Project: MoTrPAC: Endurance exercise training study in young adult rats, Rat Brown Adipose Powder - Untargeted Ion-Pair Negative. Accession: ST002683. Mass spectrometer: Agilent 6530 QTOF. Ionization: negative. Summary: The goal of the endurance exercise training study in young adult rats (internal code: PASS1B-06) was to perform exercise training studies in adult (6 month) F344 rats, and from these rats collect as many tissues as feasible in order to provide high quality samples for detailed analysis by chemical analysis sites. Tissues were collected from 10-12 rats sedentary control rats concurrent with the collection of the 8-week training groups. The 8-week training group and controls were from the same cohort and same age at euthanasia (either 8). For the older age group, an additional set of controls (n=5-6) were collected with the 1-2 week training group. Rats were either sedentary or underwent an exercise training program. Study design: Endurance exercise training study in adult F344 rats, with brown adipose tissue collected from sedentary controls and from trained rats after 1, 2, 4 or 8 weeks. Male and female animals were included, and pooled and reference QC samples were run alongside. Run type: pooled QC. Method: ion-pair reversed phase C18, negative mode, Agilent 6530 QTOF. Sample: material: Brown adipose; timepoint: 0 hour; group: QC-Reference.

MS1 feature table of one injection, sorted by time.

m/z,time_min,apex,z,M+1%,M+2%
950.194,9.08,1.9e3,-,-,-
672.066,9.08,1.8e3,-,-,-
733.052,9.09,2.2e3,-,-,-
773.197,9.09,2.0e3,-,-,-
661.128,9.11,1.8e3,-,-,-
576.106,9.13,3.1e3,1,33,-
1188.257,9.13,2.1e3,-,-,-
214.987,9.16,2.4e3,-,-,-
401.899,9.16,2.3e3,-,-,-
223.979,9.16,1.9e3,-,-,-
117.019,9.18,3.6e3,-,-,-
257.028,9.18,1.9e3,-,-,-
221.005,9.18,1.7e3,-,-,-
338.067,9.19,1.8e3,-,-,-
201.997,9.19,1.7e3,-,-,-
217.962,9.19,1.7e3,-,-,-
651.117,9.23,4.9e3,1,26,-
799.090,9.24,3.7e3,1,36,-
536.069,9.24,2.9e3,1,19,-
821.071,9.24,2.6e3,1,23,-
736.093,9.24,2.4e3,1,31,-
862.152,9.24,2.3e3,-,-,-
840.170,9.24,1.8e3,-,-,-
143.992,9.28,3.0e3,-,-,-
222.952,9.28,2.3e3,-,-,-
656.831,9.29,2.0e3,-,-,-
735.792,9.29,1.9e3,-,-,-
161.914,9.31,4.2e3,-,-,-
486.876,9.31,2.6e3,-,-,-
650.813,9.31,2.2e3,-,-,-
243.900,9.31,1.8e3,-,-,-
698.117,9.33,2.6e3,-,-,-
571.854,9.33,2.6e3,-,-,-
565.837,9.33,1.9e3,-,-,-
259.129,9.33,1.8e3,-,-,-
604.069,9.36,6.4e3,1,22,-
841.962,9.36,2.6e3,1,31,-
650.028,9.38,6.0e3,-,-,-
1175.067,9.38,5.8e3,1,39,15
756.985,9.38,5.6e3,1,23,-
665.990,9.38,3.1e3,1,27,-
1197.047,9.38,2.8e3,1,25,-
750.967,9.38,2.5e3,-,-,-
622.068,9.38,2.2e3,-,-,-
926.939,9.38,1.8e3,-,-,-
710.058,9.41,2.9e3,-,-,-
704.042,9.41,2.8e3,1,28,-
706.000,9.41,2.0e3,-,-,-
726.028,9.41,1.8e3,-,-,-
727.979,9.41,1.8e3,-,-,-
707.017,9.43,6.7e3,1,26,10
791.994,9.43,3.3e3,1,38,-
882.988,9.44,4.2e3,1,30,15
924.266,9.44,2.6e3,1,54,-
967.966,9.44,2.4e3,1,33,26
876.971,9.44,2.1e3,1,28,-
535.038,9.48,3.9e3,1,26,-
259.018,9.49,1.8e3,-,-,-
161.914,9.51,4.9e3,-,-,-
486.876,9.53,3.3e3,-,-,-
112.986,9.53,2.0e3,-,-,-
673.053,9.54,1.9e3,1,29,-
383.984,9.54,1.8e3,-,-,-
588.076,9.56,6.5e3,1,24,-
225.927,9.56,4.5e3,-,-,-
735.793,9.58,2.3e3,-,-,-
741.811,9.58,2.2e3,-,-,-
467.092,9.58,1.8e3,-,-,-
336.072,9.59,2.7e3,-,-,-
656.833,9.59,2.3e3,-,-,-
650.815,9.59,2.0e3,-,-,-
565.838,9.61,1.9e3,-,-,-
231.944,9.63,2.1e3,-,-,-
749.188,9.63,2.0e3,1,42,-
643.043,9.66,7.6e3,1,23,-
665.027,9.66,4.0e3,1,24,-
750.002,9.66,2.3e3,-,-,-
115.921,9.66,1.8e3,-,-,-
580.046,9.68,3.3e3,-,-,-
442.017,9.71,2.0e3,-,-,-
160.044,9.73,6.0e3,-,-,-
245.023,9.73,5.5e3,-,-,-
242.047,9.73,2.7e3,-,-,-
341.956,9.73,2.3e3,-,-,-
402.997,9.74,6.3e3,-,-,-
487.975,9.74,1.9e3,-,-,-
59.015,9.76,7.2e3,-,-,-
369.277,9.76,4.1e3,1,38,-
401.899,9.76,3.3e3,-,-,-
571.854,9.76,3.0e3,-,-,-
316.922,9.76,2.1e3,-,-,-
137.039,9.78,5.7e3,1,15,-
375.226,9.78,2.9e3,-,-,-
827.045,9.79,4.3e3,-,-,-
357.090,9.79,3.0e3,-,-,-
119.036,9.79,2.1e3,-,-,-
849.027,9.79,1.9e3,-,-,-
620.020,9.81,3.2e3,-,-,-
840.036,9.83,5.5e3,1,33,23
862.018,9.83,2.7e3,-,-,-
